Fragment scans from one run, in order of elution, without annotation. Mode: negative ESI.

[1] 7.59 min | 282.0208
strong (>30%): 42.0008 78.9606 111.0227
medium (5-30%): 62.9639 96.9583 96.9694 108.0492 112.0273 118.0293 120.9692 124.0360 138.9819 150.9800 152.9912 158.9185 164.0375 176.9406 180.9838 241.0071 244.0071

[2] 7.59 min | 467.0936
strong (>30%): 304.0590
medium (5-30%): 78.9631 105.9967 128.0332 143.0516 153.0711 158.9220 158.9327 160.0168 162.0156 169.0659 175.0169 179.0458 197.0610 203.0509 210.0867 226.0849 254.0783 260.0755 272.0828 286.0530 306.0715 467.1006
weak (<5%): 41.9999 74.0258 84.0443 96.9721 97.0386 116.0183 160.0044 166.0938 179.0514 185.0288 241.0093 242.0597 252.0620

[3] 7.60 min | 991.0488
strong (>30%): 565.0509 666.9907 828.9824 991.0486
medium (5-30%): 323.0362 402.9863 504.9322 566.0400 667.9963 749.0239 828.9420 829.9780
weak (<5%): 158.9220 243.0270 323.0084 342.9623 403.0229 424.9639 504.9638 505.9684 565.0876

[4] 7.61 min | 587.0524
strong (>30%): 323.0261 424.9726
medium (5-30%): 78.9581 96.9707 198.9215 240.9264 241.0028 312.9411 360.9684 402.9750 406.9705 454.0046 466.9761 471.9997 475.0022 544.0270
weak (<5%): 168.0334 300.0540 324.0345 342.9415 342.9676 345.0133 363.9619 381.9573 423.9912 425.9812 432.9816 467.9726 507.9996 526.0186 569.0059 569.0293 569.2472 585.1742

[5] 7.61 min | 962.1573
strong (>30%): 727.1050
medium (5-30%): 259.0229 323.0185 383.9949 384.9702 384.9868 402.9863 403.0540 483.0257 485.0660 565.0209 565.0476 566.0267 604.0529 633.0709 654.0768 728.0981 728.1322 827.1022 830.8729 851.0878 959.1158

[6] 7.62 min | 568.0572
strong (>30%): 323.0259 324.0293 325.0342 326.0331 568.0541
medium (5-30%): 78.9568 96.9693 387.9977 402.9946
weak (<5%): 80.9634 111.0197 150.9799 158.9255 176.9349 210.9980 211.0062 213.0092 241.0114 242.0159 243.0181 244.0290 274.9690 281.0251 307.0259 320.9785 321.9838 322.9855 323.9964 327.0437 384.9811 385.9881 386.9881 404.0078 404.9970 405.9986 470.0965

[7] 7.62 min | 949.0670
strong (>30%): 323.0234 565.0406 727.0934
medium (5-30%): 259.0137 402.9889 403.0594 485.0782 549.0726 566.0364 611.0385 611.0627 643.0657 644.0709 705.0151 728.1054 931.1025 946.1006
weak (<5%): 96.9638 402.9692 403.0143 417.0152 622.8594 624.9512 643.1013 704.9704 726.9191 837.0566 855.0601 946.1481 947.1078

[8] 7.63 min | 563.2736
strong (>30%): 78.9581 96.9679 241.0092 323.0234 338.9846 384.9894 402.9946
medium (5-30%): 111.0227 158.9273 176.9405 210.9980 238.8871 238.9978 272.9549 305.0103 320.9836 324.0242 404.0107 464.9528
weak (<5%): 208.9843 220.9820 242.0072 259.0228 280.0201 290.9647 318.8749 318.9527 318.9677 321.0263 321.0414 339.9891 383.0014 385.9715 385.9936 465.9532 482.9668

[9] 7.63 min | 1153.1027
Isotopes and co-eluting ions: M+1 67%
strong (>30%): 991.0305 1153.0859
medium (5-30%): 565.0406 911.0555
weak (<5%): 111.0197 300.9746 323.0183 382.9876 383.0151 401.0027 401.9995 402.9720 444.9424 566.0599 587.0245 588.9769 589.0076 604.0562 624.9758 625.0215 642.9872 643.0336 643.0657 644.0495 666.9650 666.9904 748.9813 749.0120 828.9740 829.0508 829.0751 894.0394 912.0822 912.1034 992.0437 1149.4053

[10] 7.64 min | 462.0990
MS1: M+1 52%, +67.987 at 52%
strong (>30%): 78.9569 241.0116 462.1034
medium (5-30%): 96.9680 171.0045 198.9216 259.0298 282.0414 300.0492 323.0338 330.9562
weak (<5%): 120.9724 150.9783 179.8835 180.9877 182.0497 229.0036 240.9222 242.0095 301.0358 361.0619 382.9907 444.0896 444.9398

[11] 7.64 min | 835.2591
strong (>30%): 323.0237
medium (5-30%): 290.0835 300.0370 300.0638 402.9921 704.9374 704.9672 722.9813 832.6481 832.6644

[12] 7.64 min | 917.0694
strong (>30%): 917.0632
medium (5-30%): 611.0493 835.2898
weak (<5%): 111.0154 210.0339 290.0859 300.0492 305.0228 384.9539 384.9925 513.8725 565.0311 593.0355 610.9799 612.0501 672.9995 706.9833 805.0259 820.0217 836.2728 874.0576 899.0468 899.0678 914.1167 914.1635 914.2230

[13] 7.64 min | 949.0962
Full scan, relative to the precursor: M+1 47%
strong (>30%): 949.0859
medium (5-30%): 643.0626
weak (<5%): 417.0098 565.0311 611.0250 643.0840 644.0643 704.9561 705.0269 835.2979 837.0776 917.0461 931.0776 946.1273

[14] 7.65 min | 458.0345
strong (>30%): 78.9569 111.0213
medium (5-30%): 96.9735 112.0259 150.0423 158.9274 174.9854 211.0002 212.0036 229.0058 272.9667 287.0069 300.0419 305.0154 323.9815 346.0583 357.0866
weak (<5%): 112.0140 151.0491 153.0538 158.9115 254.9482 270.9623 290.9769 300.0590 323.0338 324.0270 384.9677 385.9636 386.9911 402.9893 422.9677 439.9773

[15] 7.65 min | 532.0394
strong (>30%): 78.9581 96.9680 111.0228 211.0043 300.0468 384.9842
medium (5-30%): 156.9320 158.9274 176.9294 184.9830 229.0036 272.9644 290.9697 300.9480 301.0504 302.0582 305.0154 308.9767 308.9940 310.8864 323.0186 357.0840 402.9893 418.7792 495.9957 496.0082

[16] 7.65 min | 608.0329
strong (>30%): 282.0391 284.0485 300.0444 384.9787 386.9856 402.9977 404.9945
medium (5-30%): 78.9569 96.9639 96.9749 158.9274 176.9369 176.9818 178.9349 264.0221 272.9597 274.9436 274.9576 283.0405 300.0663 301.0456 302.0460 307.0335 323.0262 323.0388 324.0346 325.0320 325.0522 343.9885 361.9997 363.0083 363.9995 385.9884 402.9723 403.0203 403.9969

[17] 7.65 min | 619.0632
strong (>30%): 608.0797 619.0678
medium (5-30%): 295.0273 300.0419 313.0457 323.0312 374.9950 377.9941 384.9759 386.9911 397.9868 402.9836 403.0034
weak (<5%): 78.9569 96.9680 158.9221 158.9310 272.9435 272.9597 277.0258 280.0157 282.0391 283.0358 284.0414 302.0435 324.0296 325.0218 346.0504 361.9863 364.0156 380.0019 385.9829 396.0129 404.9973 601.2143 609.0781

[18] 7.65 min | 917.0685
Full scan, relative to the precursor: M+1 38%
strong (>30%): 917.0760
medium (5-30%): 611.0355 835.2654
weak (<5%): 272.9597 290.0835 323.0338 384.9814 498.9856 612.0501 672.9775 673.0176 785.9597 805.0179 835.2126 836.2363 836.2769 836.3054 899.0131 899.0594 900.0497 914.1677 915.1578

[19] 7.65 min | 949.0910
strong (>30%): 949.0815
medium (5-30%): 643.0733 835.2695 917.0632 917.0930
weak (<5%): 611.0285 611.0771 643.0947 644.0892 704.9001 704.9709 704.9971 705.0195 835.2370 835.3223 850.8791 855.0814 899.0552 917.1227 918.0294 918.0720 931.0690 931.1033 946.0711 946.1316

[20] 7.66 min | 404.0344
strong (>30%): 78.9580 111.0182 112.0213 158.9254 385.9824
medium (5-30%): 80.9621 96.9679 176.9311 272.9547 273.9655 306.0220 324.0342
weak (<5%): 128.0363 130.0107 159.9350 160.9370 171.0025 172.0090 174.9480 174.9721 175.9847 176.9441 192.9930 193.9996 198.0819 211.0041 213.9658 254.9478 262.0096 272.9338 288.1217 291.9697 316.0157 323.0258 367.9964 386.0100

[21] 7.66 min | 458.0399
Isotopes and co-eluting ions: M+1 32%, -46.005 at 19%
strong (>30%): 78.9593 111.0197 346.0552
medium (5-30%): 41.9999 96.9707 96.9790 112.0094 112.0213 115.0079 120.9737 128.0316 134.0404 138.9835 147.9992 158.9254 158.9361 160.0114 168.0314 169.0585 174.9759 175.0074 176.9385 179.0419 192.9832 197.0608 210.0845 211.0041 212.0136 229.0182 272.0849 272.9594 300.0464 300.0634 305.0101 323.0131 384.9837

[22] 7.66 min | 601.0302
strong (>30%): 300.0488
weak (<5%): 78.9580 380.0069

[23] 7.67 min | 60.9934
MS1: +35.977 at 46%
strong (>30%): 60.9938

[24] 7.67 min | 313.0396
strong (>30%): 78.9580 96.9679
medium (5-30%): 138.9802
weak (<5%): 62.9650 101.0348 115.0546 143.0548 300.0537

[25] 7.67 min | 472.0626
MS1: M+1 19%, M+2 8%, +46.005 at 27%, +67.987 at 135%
strong (>30%): 300.0488
medium (5-30%): 78.9593 96.9707
weak (<5%): 128.0363 199.0026 243.0728 282.0434 301.0452 301.0647 341.9999 463.1787

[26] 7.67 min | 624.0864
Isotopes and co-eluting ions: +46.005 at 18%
strong (>30%): 300.0464 323.0232
medium (5-30%): 78.9593
weak (<5%): 96.9665

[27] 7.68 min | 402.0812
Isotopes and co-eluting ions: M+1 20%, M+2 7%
strong (>30%): 78.9593 402.0784
medium (5-30%): 87.0070 96.9666 111.0183 158.9255 198.9174 223.0023 240.9285 272.9479 290.9623 300.0490 323.0285 384.9867
weak (<5%): 59.0107 62.9595 100.0373 112.0362 115.0019 116.0031 125.0254 150.0559 156.0407 168.0297 169.0312 176.9330 178.8859 180.8836 271.9761 272.0642 272.9665 282.0365 290.0833 305.0152 365.9804 384.0031

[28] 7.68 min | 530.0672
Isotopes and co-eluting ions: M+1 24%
strong (>30%): 300.0466
medium (5-30%): 78.9593 96.9693 128.0348 146.0450 199.0007 229.0077 282.0389 343.1262 463.1609
weak (<5%): 102.0543 113.0334 196.0700 211.0001 214.0831 243.0619 323.0234 432.0785 493.9759

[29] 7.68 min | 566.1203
strong (>30%): 323.0259 324.0268
medium (5-30%): 78.9606 96.9679 211.0001 272.0920 304.0589 306.0689 320.9760 325.0216 384.9729 385.9826
weak (<5%): 128.0332 175.0150 227.0662 241.0136 242.0137 254.0737 261.0530 272.9526 300.0442 321.9863 386.9909 402.9890 404.0051

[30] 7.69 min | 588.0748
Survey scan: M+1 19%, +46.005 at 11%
strong (>30%): 424.0026 442.0189 588.0804
medium (5-30%): 158.9220 272.0897 304.9858 306.0812 344.0378 362.0556
weak (<5%): 78.9593 143.0465 150.0456 215.0629 226.0912 300.0515 304.0540 323.0285 346.0580 443.0239 490.0954 554.1152

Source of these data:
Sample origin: Homo sapiens
Instrument: ABI Sciex 6600 TripleTOF
This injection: strain: PLC/PRF/5 (PLC) hepatocellular carcinoma cell line; material: Cultured cells; genotype: circLARP2 knockout; chromatography: HILIC; ACQUITY UPLC BEH Amide (100 x 2.1mm,1.7um)
Data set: A Mammalian Conserved Circular RNA CircLARP2 Regulates Hepatocellular Carcinoma Metastasis and Lipid Metabolism (Part 1)
Repository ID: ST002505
